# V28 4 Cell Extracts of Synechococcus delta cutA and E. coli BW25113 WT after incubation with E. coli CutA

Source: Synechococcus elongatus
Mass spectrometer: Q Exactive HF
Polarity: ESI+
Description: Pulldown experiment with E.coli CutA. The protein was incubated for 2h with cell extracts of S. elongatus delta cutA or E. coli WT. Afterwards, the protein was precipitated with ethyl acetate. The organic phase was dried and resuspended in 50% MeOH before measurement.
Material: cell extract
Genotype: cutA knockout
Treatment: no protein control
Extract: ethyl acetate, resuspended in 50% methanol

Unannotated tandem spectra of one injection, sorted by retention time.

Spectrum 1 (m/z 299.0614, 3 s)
73.0473, 125
91.0577, 199
93.0546, 74
227.0413, 59
267.0224, 49
268.9954, 369
283.0495, 153
285.0277, 1000
299.0611, 136

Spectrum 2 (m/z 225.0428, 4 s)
57.0279, 25
73.0474, 33
91.0577, 45
143.9989, 29
209.0315, 82
211.0088, 54
225.0425, 1000

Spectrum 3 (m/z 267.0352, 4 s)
73.0475, 535
91.0578, 1000
229.0014, 252
252.9828, 192
256.1952, 85

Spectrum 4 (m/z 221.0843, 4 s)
73.0474, 417
91.0578, 1000
221.0854, 117

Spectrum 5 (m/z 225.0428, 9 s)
73.0474, 32
77.9185, 24
91.0577, 31
93.0543, 40
114.0498, 25
209.0305, 57
211.0083, 75
225.0414, 1000

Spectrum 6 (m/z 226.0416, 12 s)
96.0343, 145
116.0781, 113
226.0420, 1000

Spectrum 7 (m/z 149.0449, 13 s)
53.9787, 99
65.0389, 91
73.0472, 409
75.0268, 158
79.9494, 114
91.0578, 1000
93.0369, 397
93.0543, 121
107.9065, 198
113.9646, 121
115.9699, 385
116.9663, 162
120.8768, 93
121.0287, 203
121.9659, 205
131.0322, 145
138.9861, 236
143.9262, 135
149.0448, 520

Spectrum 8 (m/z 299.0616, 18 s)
55.0549, 91
69.0703, 84
71.0165, 54
73.0471, 62
83.0493, 50
91.0576, 94
101.0602, 120
111.0442, 162
129.0547, 66
129.9725, 65
220.8098, 62
224.0840, 83
254.2879, 69
268.9955, 65
283.0308, 150
285.0285, 197
299.0616, 1000

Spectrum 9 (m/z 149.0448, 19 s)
63.9156, 108
73.0473, 468
75.0266, 305
91.0579, 1000
93.0370, 496
121.0284, 368
149.0447, 906

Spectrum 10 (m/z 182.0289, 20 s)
80.9456, 57
116.9663, 286
130.9819, 381
131.9536, 44
136.0758, 43
139.9826, 46
144.9975, 179
154.0717, 47
156.9969, 73
158.9779, 49
159.0131, 1000

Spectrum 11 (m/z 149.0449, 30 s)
73.0474, 647
75.0268, 233
91.0581, 1000
93.0369, 542
115.9697, 257
121.0292, 312
149.0449, 756

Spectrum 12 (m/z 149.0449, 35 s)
73.0472, 439
75.0266, 254
91.0579, 1000
93.0367, 471
115.9702, 124
121.0287, 160
149.0448, 641

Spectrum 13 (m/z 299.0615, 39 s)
91.0577, 85
132.9160, 37
135.0815, 37
154.9295, 35
220.7850, 88
225.2208, 35
233.8144, 38
235.0298, 36
249.8878, 35
268.9966, 44
281.0508, 69
283.0277, 192
285.0289, 197
299.0613, 1000

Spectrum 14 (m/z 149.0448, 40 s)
73.0473, 310
75.0265, 296
76.0637, 113
91.0580, 1000
93.0368, 410
107.0986, 107
115.9696, 258
121.0283, 114
133.0144, 124
149.0448, 766

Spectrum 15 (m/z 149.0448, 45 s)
73.0474, 353
75.0268, 310
89.8681, 105
91.0578, 1000
93.0371, 543
100.9122, 122
115.9703, 310
121.0287, 135
138.9860, 129
149.0451, 557

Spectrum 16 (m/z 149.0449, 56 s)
73.0472, 558
75.0266, 338
91.0578, 1000
93.0367, 380
115.9700, 197
121.0282, 302
138.9856, 135
149.0451, 680

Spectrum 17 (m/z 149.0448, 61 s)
62.0412, 88
73.0472, 318
75.0267, 239
79.9497, 100
91.0578, 1000
93.0369, 370
93.0704, 117
115.9704, 163
121.0288, 160
149.0447, 460

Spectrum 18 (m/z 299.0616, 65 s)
91.0576, 86
136.9313, 50
221.1284, 170
263.9059, 55
281.0506, 58
283.0288, 137
285.0273, 234
299.0616, 1000

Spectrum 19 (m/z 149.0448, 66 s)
73.0473, 422
75.0267, 324
91.0580, 1000
93.0370, 349
115.9700, 242
121.0286, 330
121.9135, 114
133.0143, 125
138.9855, 121
149.0452, 682

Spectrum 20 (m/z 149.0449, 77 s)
59.0489, 121
73.0475, 581
75.0267, 205
91.0578, 1000
93.0372, 538
115.9698, 191
121.0280, 129
149.0448, 523

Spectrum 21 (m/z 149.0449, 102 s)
52.0119, 122
73.0474, 509
75.0265, 238
91.0577, 1000
93.0368, 545
109.0357, 143
115.9699, 207
121.0287, 325
149.0454, 596

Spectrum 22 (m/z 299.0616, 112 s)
74.9659, 62
91.0579, 71
144.1812, 76
181.8928, 62
193.1629, 65
205.8596, 72
220.7696, 114
268.9955, 133
281.0510, 96
283.0306, 190
285.0284, 216
299.0616, 1000

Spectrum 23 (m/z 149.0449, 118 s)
73.0473, 548
75.0268, 302
91.0579, 1000
93.0373, 739
115.9699, 223
121.0285, 320
123.9544, 110
127.9090, 120
149.0450, 742

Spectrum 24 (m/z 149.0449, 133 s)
73.0474, 382
75.0268, 212
91.0578, 1000
93.0368, 423
95.0959, 97
100.8565, 97
103.9378, 103
115.9699, 226
121.0286, 222
149.0457, 546

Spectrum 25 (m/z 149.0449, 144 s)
57.0505, 97
73.0472, 361
75.0267, 271
84.0502, 104
91.0577, 1000
93.0368, 501
115.9707, 206
121.0285, 308
138.9865, 159
149.0449, 580

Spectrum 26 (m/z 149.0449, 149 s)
73.0473, 513
75.0267, 228
91.0578, 1000
93.0368, 454
115.9702, 194
121.0283, 438
149.0448, 675

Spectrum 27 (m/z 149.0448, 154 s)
68.0581, 136
73.0473, 514
75.0268, 444
90.0086, 145
91.0578, 1000
93.0368, 468
115.9703, 329
121.0287, 319
149.0448, 628

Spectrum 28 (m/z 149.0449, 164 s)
56.9588, 128
70.9325, 122
73.0473, 498
75.0268, 323
91.0581, 1000
93.0368, 492
98.0085, 139
115.9701, 305
116.9663, 144
121.0284, 443
121.1152, 141
149.0446, 668

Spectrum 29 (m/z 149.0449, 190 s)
73.0474, 293
75.0264, 389
91.0580, 1000
93.0368, 557
96.0057, 150
115.9697, 158
121.0283, 575
121.0383, 204
149.0445, 465

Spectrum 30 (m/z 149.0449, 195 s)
73.0472, 557
75.0265, 253
91.0579, 1000
93.0368, 424
93.0698, 142
105.8449, 125
115.9709, 221
121.0287, 334
149.0448, 447

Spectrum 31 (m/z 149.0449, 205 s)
73.0474, 393
75.0269, 468
91.0579, 1000
93.0370, 437
95.0918, 180
121.0287, 332
138.9859, 222
149.0448, 892

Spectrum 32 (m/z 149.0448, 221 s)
73.0473, 365
75.0266, 258
91.0579, 1000
93.0369, 363
115.9703, 206
121.0283, 286
149.0446, 586

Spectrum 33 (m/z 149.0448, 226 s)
73.0473, 470
75.0269, 259
91.0578, 1000
93.0368, 424
115.9705, 241
121.0285, 903
121.0386, 299
149.0441, 752

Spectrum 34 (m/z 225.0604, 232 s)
64.9763, 1000
219.1524, 915

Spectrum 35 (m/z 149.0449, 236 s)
57.0093, 144
73.0473, 492
75.0267, 206
91.0579, 1000
93.0368, 441
115.9692, 187
121.0284, 451
149.0447, 736

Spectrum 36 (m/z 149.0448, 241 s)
70.0300, 135
73.0475, 496
75.0267, 395
91.0577, 1000
93.0369, 553
121.0284, 486
121.0397, 146
121.0638, 158
149.0450, 499

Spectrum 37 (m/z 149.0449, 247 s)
73.0473, 391
75.0268, 278
91.0577, 1000
93.0368, 570
121.0288, 280
149.0448, 563

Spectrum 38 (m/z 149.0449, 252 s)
71.9875, 119
73.0472, 379
75.0269, 159
91.0579, 1000
93.0368, 477
121.0283, 575
121.0383, 170
149.0450, 668

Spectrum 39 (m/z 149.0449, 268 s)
62.9626, 118
65.0393, 175
73.0475, 497
75.0268, 216
91.0580, 1000
91.9327, 126
93.0372, 504
121.0287, 391
137.0153, 144
138.9858, 136
149.0449, 504

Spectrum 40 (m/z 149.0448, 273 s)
65.0392, 165
73.0473, 374
91.0577, 1000
93.0371, 465
113.9633, 153
121.0286, 376
149.0444, 816

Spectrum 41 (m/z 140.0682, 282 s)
57.9355, 261
74.0970, 805
80.9455, 74
101.9981, 46
116.9728, 1000
140.0682, 902

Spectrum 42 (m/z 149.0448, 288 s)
73.0474, 465
75.0269, 341
91.0578, 1000
93.0369, 464
121.0289, 459
136.0024, 143
149.0448, 678

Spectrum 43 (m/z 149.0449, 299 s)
51.9776, 142
61.0173, 128
64.0613, 143
73.0474, 389
75.0267, 358
91.0580, 1000
93.0369, 454
115.9708, 171
121.0287, 377
149.0450, 761

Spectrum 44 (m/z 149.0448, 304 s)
55.0843, 163
71.9923, 148
73.0473, 497
75.0268, 278
91.0578, 1000
93.0370, 497
121.0287, 301
149.0450, 713

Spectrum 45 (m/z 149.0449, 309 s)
65.0392, 228
73.0473, 620
75.0265, 325
78.0621, 195
91.0578, 1000
93.0367, 548
105.0332, 328
121.0282, 479
149.0446, 580

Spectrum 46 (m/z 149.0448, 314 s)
73.0475, 396
75.0269, 256
76.9289, 161
91.0578, 1000
93.0369, 477
106.9807, 155
121.0287, 632
149.0447, 593

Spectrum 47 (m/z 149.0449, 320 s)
65.0394, 214
73.0471, 359
75.0265, 311
91.0578, 1000
93.0370, 428
93.0702, 204
121.0285, 395
149.0444, 664

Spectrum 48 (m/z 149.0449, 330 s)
65.0391, 203
73.0475, 558
75.0272, 257
91.0578, 1000
93.0367, 580
93.0431, 183
98.8749, 180
121.0287, 642
121.0389, 178
149.0450, 600

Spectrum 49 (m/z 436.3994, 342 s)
57.0706, 108
74.0970, 1000

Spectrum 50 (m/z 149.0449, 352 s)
73.0472, 240
75.0267, 333
91.0576, 1000
93.0370, 420
121.0288, 964
139.8918, 208
149.0445, 560

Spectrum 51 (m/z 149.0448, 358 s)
63.0779, 426
75.0264, 745
79.0547, 520
91.0578, 1000
93.0704, 574
96.1114, 396
121.0283, 926
149.0449, 526
